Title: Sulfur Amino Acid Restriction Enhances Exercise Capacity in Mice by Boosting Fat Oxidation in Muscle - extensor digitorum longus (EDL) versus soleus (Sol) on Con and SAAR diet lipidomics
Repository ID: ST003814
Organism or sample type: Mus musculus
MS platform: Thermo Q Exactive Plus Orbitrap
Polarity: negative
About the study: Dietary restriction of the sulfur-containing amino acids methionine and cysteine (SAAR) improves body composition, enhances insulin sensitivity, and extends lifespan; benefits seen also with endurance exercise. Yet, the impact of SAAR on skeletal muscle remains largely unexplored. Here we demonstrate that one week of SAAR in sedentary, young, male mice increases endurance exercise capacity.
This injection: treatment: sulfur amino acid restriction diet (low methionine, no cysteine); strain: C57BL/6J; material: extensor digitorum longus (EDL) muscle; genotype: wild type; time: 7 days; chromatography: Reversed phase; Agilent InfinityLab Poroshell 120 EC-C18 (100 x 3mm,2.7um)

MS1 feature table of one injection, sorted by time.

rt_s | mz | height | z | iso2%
701 | 876.598 | 5.0e5 | 1 | 23
701 | 337.311 | 3.8e5 | 1 | -
701 | 693.472 | 2.1e5 | 1 | -
701 | 325.254 | 1.1e5 | - | -
703 | 366.171 | 2.2e5 | 1 | -
703 | 780.515 | 2.0e5 | - | -
703 | 743.488 | 1.5e5 | 1 | -
704 | 861.593 | 2.4e5 | - | -
704 | 878.498 | 2.2e5 | 1 | -
704 | 789.494 | 1.3e5 | 1 | -
704 | 357.280 | 1.1e5 | - | -
706 | 709.010 | 1.7e5 | - | -
706 | 611.413 | 1.2e5 | 1 | -
707 | 830.497 | 2.2e5 | - | -
709 | 784.514 | 1.3e5 | - | -
710 | 771.518 | 9.0e5 | 1 | 12
710 | 819.518 | 7.8e5 | - | -
710 | 881.518 | 7.2e5 | 1 | -
710 | 518.243 | 6.2e5 | 1 | -
710 | 915.547 | 5.5e5 | 1 | 21
710 | 924.597 | 5.1e5 | 1 | 18
710 | 719.487 | 4.6e5 | 1 | -
710 | 857.518 | 3.9e5 | 1 | -
710 | 760.516 | 2.7e5 | 1 | -
710 | 385.156 | 2.2e5 | - | -
710 | 918.522 | 1.7e5 | 1 | -
711 | 385.169 | 6.4e5 | 1 | -
711 | 880.513 | 5.7e5 | - | -
711 | 537.251 | 2.6e5 | 1 | -
711 | 495.218 | 2.0e5 | - | -
711 | 407.314 | 1.9e5 | - | -
711 | 747.611 | 1.8e5 | - | -
711 | 813.598 | 1.7e5 | - | -
711 | 795.518 | 1.4e5 | - | -
711 | 204.904 | 1.3e5 | - | -
711 | 372.327 | 1.3e5 | - | -
711 | 891.503 | 1.3e5 | - | -
713 | 439.215 | 5.7e5 | 1 | -
713 | 774.529 | 2.4e5 | 1 | -
713 | 455.557 | 2.2e5 | 1 | -
713 | 580.112 | 2.1e5 | - | -
713 | 384.320 | 2.1e5 | - | -
713 | 729.477 | 1.9e5 | - | -
713 | 454.930 | 1.7e5 | - | -
713 | 463.345 | 1.7e5 | - | -
713 | 607.531 | 1.4e5 | - | -
714 | 473.282 | 1.1e6 | 1 | -
714 | 469.101 | 3.1e5 | - | -
714 | 423.225 | 3.0e5 | - | -
714 | 575.504 | 2.5e5 | - | -
714 | 966.762 | 2.2e5 | - | -
714 | 539.504 | 2.1e5 | - | -
714 | 592.262 | 1.3e5 | - | -
714 | 709.600 | 1.3e5 | - | -
715 | 460.145 | 7.8e5 | - | -
715 | 341.223 | 6.0e5 | - | -
715 | 513.343 | 5.9e5 | - | -
715 | 467.104 | 5.4e5 | - | -
715 | 463.379 | 5.1e5 | - | -
715 | 448.273 | 4.6e5 | - | -
715 | 991.577 | 4.4e5 | - | -
715 | 523.472 | 4.1e5 | - | -
715 | 221.889 | 3.6e5 | - | -
715 | 710.266 | 2.9e5 | - | -
715 | 815.505 | 2.7e5 | - | -
715 | 735.313 | 2.3e5 | - | -
715 | 961.564 | 2.0e5 | - | -
717 | 459.143 | 1.1e6 | - | -
717 | 685.395 | 8.0e5 | 1 | -
717 | 220.147 | 7.5e5 | - | -
717 | 367.274 | 7.5e5 | - | -
717 | 381.241 | 5.3e5 | - | -
717 | 463.145 | 4.8e5 | - | -
717 | 379.252 | 4.7e5 | - | -
717 | 750.305 | 4.1e5 | - | -
717 | 813.537 | 3.7e5 | 1 | -
717 | 981.548 | 3.4e5 | - | -
717 | 489.299 | 2.9e5 | - | -
717 | 441.251 | 2.8e5 | - | -
718 | 997.763 | 8.5e5 | - | -
718 | 958.559 | 6.6e5 | - | -
718 | 457.143 | 6.5e5 | - | -
718 | 977.773 | 6.2e5 | - | -
718 | 965.913 | 5.2e5 | - | -
718 | 402.337 | 3.9e5 | - | -
718 | 353.306 | 3.8e5 | - | -
718 | 443.352 | 2.6e5 | - | -
718 | 231.087 | 1.8e5 | - | -
720 | 458.144 | 1.1e6 | - | -
720 | 455.145 | 1.0e6 | - | -
720 | 828.517 | 9.8e5 | 1 | -
720 | 397.226 | 7.4e5 | - | -
720 | 287.994 | 6.9e5 | - | -
720 | 814.502 | 6.7e5 | - | -
720 | 451.251 | 5.7e5 | - | -
720 | 321.210 | 5.6e5 | - | -
720 | 659.452 | 4.8e5 | - | -
720 | 535.473 | 4.6e5 | - | -
720 | 242.176 | 3.1e5 | - | -
720 | 605.492 | 2.5e5 | - | -
